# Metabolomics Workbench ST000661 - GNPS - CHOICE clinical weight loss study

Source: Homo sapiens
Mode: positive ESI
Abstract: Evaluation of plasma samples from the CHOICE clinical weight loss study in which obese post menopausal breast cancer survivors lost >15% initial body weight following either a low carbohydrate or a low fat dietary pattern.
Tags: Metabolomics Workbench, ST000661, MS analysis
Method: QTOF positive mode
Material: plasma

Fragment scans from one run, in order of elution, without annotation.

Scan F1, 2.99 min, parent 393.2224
113.1355=6
115.0803=9
116.9688=11
117.9749=6
149.0236=100
167.0322=16
195.0357=28
201.0450=12
217.0186=8
232.9845=22
259.1150=7
279.1649=9
293.0056=23
302.1930=10
310.1666=20
314.9820=3
332.9281=8
332.9526=10
351.2098=8
374.9676=3
376.2643=49
393.2220=3

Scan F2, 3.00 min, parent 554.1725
73.0494=11
207.0323=21
207.0865=6
223.0632=41
248.9900=9
250.9654=5
267.0032=23
281.0537=39
297.0759=11
341.0212=13
341.0330=8
355.0720=93
355.0935=10
371.1020=100
371.1261=8
429.0827=9
445.1239=20
449.8610=3
519.1357=6
554.1685=9

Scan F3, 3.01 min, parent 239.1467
84.0479=12
105.0362=27
116.9680=22
127.0481=12
154.0879=76
163.0733=100
170.0797=27
197.0412=10
197.0956=57

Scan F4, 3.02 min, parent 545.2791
165.0321=7
183.0412=28
229.0008=46
350.9742=4
379.1131=11
435.1695=100
545.2828=29

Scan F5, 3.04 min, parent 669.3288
181.0279=7
195.0375=8
313.1096=5
313.1233=9
355.8828=2
369.1815=51
440.9785=4
441.9830=14
441.9952=17
557.2433=5
613.2626=35
613.2785=5
617.9965=12
618.0246=10
633.1904=7
636.0101=12
669.3248=100

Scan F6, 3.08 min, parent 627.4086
195.0381=13
219.1754=80
237.0948=2
433.3727=13
457.3704=13
567.3709=11
567.4062=15
609.2286=11
627.4048=100

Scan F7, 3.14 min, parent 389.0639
116.9687=36
134.9787=4
152.9887=4
195.0358=100
371.0565=15
389.0641=7

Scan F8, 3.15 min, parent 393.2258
57.0727=6
71.0875=2
113.1348=8
116.9673=19
116.9797=5
121.0274=3
149.0244=84
167.0307=10
201.0516=11
217.0168=100
268.1226=4
352.3062=14
352.3179=36
352.3264=9

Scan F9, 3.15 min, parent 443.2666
309.2117=100
309.2363=5
323.2233=19
383.2387=10
443.2633=70

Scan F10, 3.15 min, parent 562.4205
217.0179=100
218.0210=31
236.9657=2
367.2801=1
368.2580=3
368.2878=9
520.2966=7
521.2462=7
544.4763=2
562.4188=46

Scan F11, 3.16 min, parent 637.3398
219.1709=8
232.9830=25
250.9891=2
293.0037=10
309.1997=2
325.0317=17
337.0189=2
393.0808=11
441.9786=6
442.9888=17
503.2353=80
517.2417=4
517.2651=16
525.1641=2
525.1910=11
577.2311=3
577.2695=100
577.3168=2
578.1312=5
581.2439=29
581.2769=2
635.2659=7

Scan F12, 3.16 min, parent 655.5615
59.0688=5
219.1716=24
219.1862=10
219.2011=8
582.2363=50
637.2920=12
638.3013=100
638.3411=37
655.5591=6

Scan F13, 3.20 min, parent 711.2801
146.8719=2
232.9822=4
324.9088=14
342.9181=1
367.2783=5
425.6779=3
427.0114=100
445.0155=6
445.0293=4
709.0512=2
711.2846=70

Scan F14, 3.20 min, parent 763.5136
309.2103=21
327.2218=2
383.2475=8
401.2579=10
419.2256=9
419.2559=1
475.3011=3
569.3058=1
579.4654=2
580.4056=1
580.4152=1
580.4413=1
635.4919=16
635.5323=2
653.5003=22
703.3783=1
704.4025=3
705.4686=1
727.5369=27
727.5692=3
761.1095=1
763.5129=100

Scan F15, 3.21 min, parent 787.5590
309.2093=21
327.2189=3
365.2330=1
383.2471=8
401.2592=4
441.8661=1
443.2662=95
475.2955=1
635.4943=8
653.5035=9
667.5224=2
705.4648=1
727.5393=38
785.0515=1
787.5597=100

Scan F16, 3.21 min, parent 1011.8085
309.2101=6
383.2466=2
401.2588=2
635.4916=3
653.5065=3
667.5160=98
727.5398=13
1011.8080=100

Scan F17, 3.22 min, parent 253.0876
59.0647=41
88.9376=3
114.9535=3
116.9687=75
134.9799=5
152.9889=3
195.0365=100
253.0907=6

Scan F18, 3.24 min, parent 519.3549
116.9729=18
148.8860=7
195.0367=44
195.0497=23
235.0749=25
326.2870=100

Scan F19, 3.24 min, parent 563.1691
117.0115=19
271.2092=2
417.1530=3
533.1641=17
563.1714=100

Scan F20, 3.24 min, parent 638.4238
59.0644=15
59.0721=7
59.0916=1
444.2463=5
504.2458=11
517.2554=8
517.2811=4
518.2687=12
578.2645=6
582.2551=21
597.2944=3
638.4266=100

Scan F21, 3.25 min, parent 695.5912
59.0697=5
308.9207=3
351.3077=40
355.2648=6
407.2655=3
411.0396=22
411.0610=13
501.3784=7
580.5368=100
635.3702=37
635.4627=29
635.4947=8
659.5903=17
695.5991=4

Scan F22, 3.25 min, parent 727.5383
309.2075=14
323.2257=6
339.8890=4
341.2583=4
369.1721=3
383.2372=3
441.9822=3
442.9872=4
443.1964=5
443.2628=2
443.2733=9
544.4047=2
544.4201=3
607.4868=2
607.5129=1
667.5184=100
668.3943=15

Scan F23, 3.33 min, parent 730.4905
59.0636=1
163.1120=1
184.0718=10
219.1719=2
323.1519=11
379.2103=20
471.1969=10
471.2409=1
489.1968=3
489.2202=8
527.2658=12
527.2925=8
545.2730=9
583.3322=8
601.3085=2
601.3414=19
671.3867=4
730.4836=100

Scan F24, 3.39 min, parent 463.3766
125.0602=3
139.0745=5
165.0591=4
167.0705=8
177.0910=39
179.0712=2
187.1072=3
189.0892=2
191.1041=2
193.0826=2
195.0350=4
203.1441=2
263.1989=3
399.3576=8
403.3599=16
417.3670=18
427.3571=27
435.3860=3
443.9695=7
445.3724=100
445.4226=14
463.3753=65

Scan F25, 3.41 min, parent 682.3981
59.0621=1
59.0695=2
241.0622=3
488.4056=6
581.2713=6
581.2823=7
581.2974=3
604.0266=2
614.1677=2
622.0496=3
637.3372=100
680.3127=4
682.3918=61

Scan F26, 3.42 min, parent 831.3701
116.9684=1
195.0354=25
339.8810=2
441.9786=3
442.9836=3
443.0249=1
603.0407=1
618.0065=8
618.9995=7
619.0206=6
621.0474=3
637.3383=26
787.1920=1
813.0315=13
813.0901=7
831.3693=100

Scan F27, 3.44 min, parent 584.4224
116.9684=6
145.1047=4
174.1346=4
195.0356=49
196.0396=40
289.1888=2
329.0019=2
371.0515=23
372.0602=35
389.0681=10
390.0665=8
390.0969=6
492.3577=9
524.0648=5
543.3841=7
566.0829=24
566.3884=2
566.4065=10
584.4202=100

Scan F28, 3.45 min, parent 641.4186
203.1432=8
219.1762=100
253.0901=30
371.0596=21
565.0799=26
582.3855=26

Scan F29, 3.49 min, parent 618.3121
107.0495=3
248.0948=7
276.0995=28
382.1306=3
400.1534=9
441.9924=31
442.0058=9
506.1880=100
506.2121=9
559.1577=21
559.1693=14
562.2363=7
562.2606=57
600.1954=4
618.3199=64

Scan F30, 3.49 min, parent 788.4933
59.0646=27
184.0719=100

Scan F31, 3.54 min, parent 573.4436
116.9687=8
195.0354=66
423.3170=3
423.3329=2
459.3444=8
555.4438=9
556.4456=2
573.4480=100

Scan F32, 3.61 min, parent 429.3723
116.9697=13
123.1209=3
137.0969=5
156.9971=6
165.0918=100
165.8143=8
184.8516=5
193.0146=5
195.0359=38
195.0515=10
235.0662=29
237.0787=19
268.9510=11
295.1912=3
310.9978=7
313.2008=3
329.0079=19
353.0346=3
369.0552=10
371.0533=79
411.3360=3
429.3679=81

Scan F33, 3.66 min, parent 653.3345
99.0297=2
196.9991=3
329.0938=14
329.1100=3
352.9964=5
369.1799=9
369.1914=4
385.1615=3
409.0705=10
485.0970=10
541.1564=59
593.1542=3
593.1886=3
597.2183=100
597.2656=3

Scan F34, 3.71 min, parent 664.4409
104.1109=6
161.1333=19
184.0756=5
203.1449=8
255.1383=3
301.1464=13
347.1422=10
347.1553=7
604.3213=27
629.3948=45
629.4224=37
664.4379=100

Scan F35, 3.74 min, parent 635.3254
163.1110=10
279.1129=4
361.0923=5
440.9710=30
467.1308=9
523.2004=24
579.2632=9
635.3260=100

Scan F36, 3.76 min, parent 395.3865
71.0879=3
85.1009=4
98.9398=7
116.9675=7
123.1163=5
127.0813=3
137.1335=5
140.9881=18
158.9944=4
195.0362=12
201.0446=100
209.1954=4
219.0501=13
219.0636=5
232.9846=12
233.9868=14
251.2377=4
293.0083=8
310.1405=5
335.0525=10
335.0807=7
395.3902=67

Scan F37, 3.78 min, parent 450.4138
59.0634=18
59.0704=21
133.0879=25
151.0981=36
167.0673=7
195.0334=77
347.2925=31
347.3139=100
433.3799=34
433.3989=80

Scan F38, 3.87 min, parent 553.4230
59.0654=46
109.0963=7
195.0359=9
535.4717=53
553.4178=100

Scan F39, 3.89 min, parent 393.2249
71.0903=3
116.9694=22
149.0235=100
150.0270=5
151.0277=4
167.0348=6
195.0352=16
217.0272=9
232.9826=8
250.9951=3
268.1064=2
279.1559=6
288.9694=3
293.0052=4
310.1418=3
310.1678=3
310.9727=3
314.9788=10
374.9773=5
375.0663=15
376.2558=12
393.2285=13

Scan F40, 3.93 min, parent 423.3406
71.0891=9
149.0271=69
154.9304=3
165.0855=4
195.0358=44
205.1230=8
214.9903=12
302.9815=5
363.2438=16
405.4055=6
423.3407=100

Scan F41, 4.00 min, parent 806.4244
59.0604=1
59.0668=1
184.0746=3
219.1859=1
612.1924=8
748.3632=2
788.2295=4
806.4269=100

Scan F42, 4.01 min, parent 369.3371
85.0666=12
267.2649=7
277.1051=4
326.9897=16
369.3380=100

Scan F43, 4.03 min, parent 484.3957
218.0743=9
231.0820=58
287.1411=32
355.1977=78
411.2601=100

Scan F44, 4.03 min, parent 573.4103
59.0657=56
195.0356=86
196.0348=5
270.9534=11
573.4072=100

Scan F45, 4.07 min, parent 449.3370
59.0636=68
116.9665=16
195.0382=41
255.0001=21
388.9550=31
413.0273=12
431.0218=4
449.3317=100

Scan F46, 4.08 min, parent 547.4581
59.0633=1
195.0337=5
292.1996=9
427.0136=9
487.0272=12
530.4316=100

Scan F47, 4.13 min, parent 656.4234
116.9675=13
165.0912=2
195.0363=92
355.1767=13
444.3863=37
445.3562=11
462.3858=20
462.4057=32
462.4237=27
549.2884=12
615.4355=9
639.3184=46
656.4221=100

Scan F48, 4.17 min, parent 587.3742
116.9675=9
195.0334=100
196.0508=6
393.0324=14
393.0501=9
393.2817=13
393.3054=9
587.3766=61

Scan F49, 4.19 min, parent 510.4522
85.0295=8
116.9679=2
144.1013=1
184.0759=4
450.1447=1
510.4528=100

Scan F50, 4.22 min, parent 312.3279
57.0715=1
118.0867=47
270.1543=4
295.2144=9
312.3272=100

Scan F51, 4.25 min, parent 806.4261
612.2037=11
746.2309=4
748.3624=7
806.4225=100

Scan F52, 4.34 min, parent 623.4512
59.0648=17
195.0353=7
371.0532=10
563.2848=2
623.4578=100

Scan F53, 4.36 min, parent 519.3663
59.0628=2
177.0530=5
193.0441=3
347.2880=3
501.3588=17
519.3622=100

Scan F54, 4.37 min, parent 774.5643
184.0731=24
185.0758=1
754.1738=1
756.5508=54
772.1204=1
774.5579=100

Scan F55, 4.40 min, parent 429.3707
116.9683=91
134.9780=38
165.0880=100
175.1123=22
184.0720=22
195.0342=66
371.0574=79
371.0829=16

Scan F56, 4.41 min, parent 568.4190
116.9706=15
119.0847=2
133.0999=16
143.0855=12
237.0788=5
476.3574=10
476.3764=18
510.2888=4
519.1376=11
568.4238=100

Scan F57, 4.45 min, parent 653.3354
283.1039=2
459.3814=6
548.9896=30
597.2615=11
653.3395=100

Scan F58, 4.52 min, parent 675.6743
86.0985=2
125.0000=7
184.0728=100
184.0981=3
185.0782=26
186.0751=12
187.0269=1
321.3159=4
338.3419=6
657.5217=10
673.3746=3

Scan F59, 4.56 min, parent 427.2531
146.8737=4
147.1225=2
164.9835=14
179.0004=40
194.9934=1
195.0338=6
217.0144=12
223.0508=3
232.9908=37
233.0860=6
247.0628=9
261.0826=18
347.2227=4
427.2495=100

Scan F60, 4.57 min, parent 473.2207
57.0738=1
117.0109=2
129.0102=1
147.0210=13
147.1172=4
159.0204=2
165.0310=5
210.9917=4
215.0825=1
225.0662=1
229.0018=4
305.0340=5
361.0969=11
387.1476=1
415.8454=1
417.1592=100
473.2216=40

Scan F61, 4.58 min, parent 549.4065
119.0906=3
121.1038=4
133.1000=7
145.1062=10
171.1199=3
173.1353=3
175.1606=4
183.1123=3
187.1472=7
199.1465=4
201.1645=4
209.1387=6
261.1638=5
303.2101=3
317.2256=4
321.0382=5
377.0936=9
433.1500=3
469.3501=8
489.2199=13
489.2590=4
549.4077=100

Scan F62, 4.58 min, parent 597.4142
195.0377=5
403.1906=3
493.0479=11
597.4203=100

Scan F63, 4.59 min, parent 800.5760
184.0731=27
195.0351=4
196.0391=1
606.3146=2
782.5685=81
791.9218=1
800.5767=100
